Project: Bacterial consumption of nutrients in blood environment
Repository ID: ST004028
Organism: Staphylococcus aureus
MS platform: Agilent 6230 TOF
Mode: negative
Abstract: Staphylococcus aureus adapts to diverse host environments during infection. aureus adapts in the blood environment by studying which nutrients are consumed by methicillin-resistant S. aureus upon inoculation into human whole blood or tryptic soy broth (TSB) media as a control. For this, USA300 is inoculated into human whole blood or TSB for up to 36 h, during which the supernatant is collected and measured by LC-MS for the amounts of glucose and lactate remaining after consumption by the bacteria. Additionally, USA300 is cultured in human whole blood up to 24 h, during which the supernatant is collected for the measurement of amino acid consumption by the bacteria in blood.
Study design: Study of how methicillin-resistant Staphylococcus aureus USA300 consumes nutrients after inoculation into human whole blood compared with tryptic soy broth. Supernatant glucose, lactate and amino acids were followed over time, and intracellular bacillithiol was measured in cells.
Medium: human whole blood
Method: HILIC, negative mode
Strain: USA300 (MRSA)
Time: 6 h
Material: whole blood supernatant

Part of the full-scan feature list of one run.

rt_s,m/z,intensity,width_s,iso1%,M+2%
310,308.097,1.1e4,24,-,-
310,186.004,8.8e3,10,-,-
310,319.918,8.4e3,21,-,-
310,258.918,8.2e3,27,-,-
310,401.111,8.2e3,11,-,-
310,259.047,7.8e3,8,-,-
310,355.025,6.4e3,10,-,-
310,305.041,6.2e3,11,-,-
310,245.034,6.0e3,11,-,-
311,235.955,2.3e4,39,-,-
311,301.070,2.0e4,19,-,-
311,238.019,1.9e4,8,-,-
311,262.055,1.7e4,18,-,-
311,121.943,1.5e4,44,-,-
311,346.078,1.3e4,13,-,-
311,317.075,1.3e4,16,-,-
311,238.931,1.3e4,15,-,-
311,261.060,1.1e4,8,-,-
311,174.973,1.0e4,10,-,-
311,189.989,1.0e4,11,-,-
311,238.085,9.0e3,22,-,-
311,310.094,8.5e3,15,-,-
311,368.027,7.7e3,9,-,-
311,348.923,7.0e3,32,-,-
311,268.904,6.9e3,7,-,-
311,296.978,6.1e3,6,-,-
311,181.064,6.0e3,8,-,-
312,763.479,1.9e4,21,-,-
312,190.065,8.0e3,15,-,-
312,241.058,6.9e3,12,-,-
312,409.139,6.5e3,17,-,-
312,350.095,6.4e3,5,-,-
312,332.093,6.1e3,10,-,-
313,745.546,2.8e4,12,51,-
313,164.070,2.8e4,16,-,-
313,239.059,1.5e4,17,-,-
313,306.018,1.4e4,12,-,-
313,137.008,9.9e3,5,-,-
313,269.051,7.7e3,5,-,-
313,373.996,7.5e3,9,-,-
313,773.577,6.3e3,12,-,-
313,253.051,6.2e3,8,-,-
313,361.987,6.0e3,42,-,-
314,248.050,3.1e4,14,-,-
314,180.064,2.6e4,14,-,-
314,316.074,2.5e4,10,-,-
314,264.005,2.0e4,14,-,-
314,210.074,1.2e4,15,-,-
314,294.054,1.2e4,11,-,-
314,148.968,1.1e4,96,-,-
314,384.029,1.1e4,8,-,-
314,124.987,9.9e3,16,-,-
314,394.102,9.4e3,12,-,-
314,350.997,8.4e3,10,-,-
314,240.933,7.5e3,22,-,-
314,880.608,7.1e3,7,-,-
314,379.153,6.9e3,47,-,-
314,488.206,6.7e3,9,-,-
314,137.892,6.2e3,6,-,-
314,308.012,6.0e3,7,-,-
315,280.102,2.8e4,15,-,-
315,383.124,2.5e4,11,-,-
315,293.143,1.5e4,9,-,-
315,135.894,1.3e4,25,-,-
315,451.112,7.1e3,6,-,-
316,265.042,2.1e4,12,-,-
316,304.037,9.4e3,10,-,-
316,738.499,8.0e3,7,-,-
316,371.088,7.2e3,8,-,-
316,726.220,7.0e3,15,-,-
316,518.248,5.9e3,11,-,-
317,306.021,1.1e4,14,-,-
317,240.014,7.8e3,9,-,-
317,1023.591,6.1e3,11,-,-
318,762.473,3.3e4,22,-,-
318,735.458,2.9e4,28,59,-
318,294.930,1.9e4,31,-,-
318,204.006,1.3e4,9,-,-
318,882.624,7.9e3,7,-,-
318,534.250,7.8e3,9,-,-
318,317.923,7.5e3,21,-,-
318,411.148,6.4e3,7,-,-
318,733.546,6.3e3,8,-,-
319,598.515,2.8e4,26,-,-
319,512.272,1.8e4,10,-,-
319,302.059,1.6e4,8,-,-
319,231.932,1.4e4,20,-,-
319,242.033,1.3e4,23,-,-
319,349.095,1.2e4,17,-,-
319,111.860,1.2e4,6,-,-
319,117.019,1.0e4,19,-,-
319,102.056,1.0e4,12,-,-
319,550.211,9.2e3,8,-,-
319,128.034,7.7e3,8,-,-
319,102.999,7.6e3,9,-,-
319,739.524,7.3e3,9,-,-
319,396.144,6.5e3,30,-,-
319,518.257,6.5e3,10,-,-
319,160.060,6.2e3,8,-,-
319,377.118,6.1e3,8,-,-
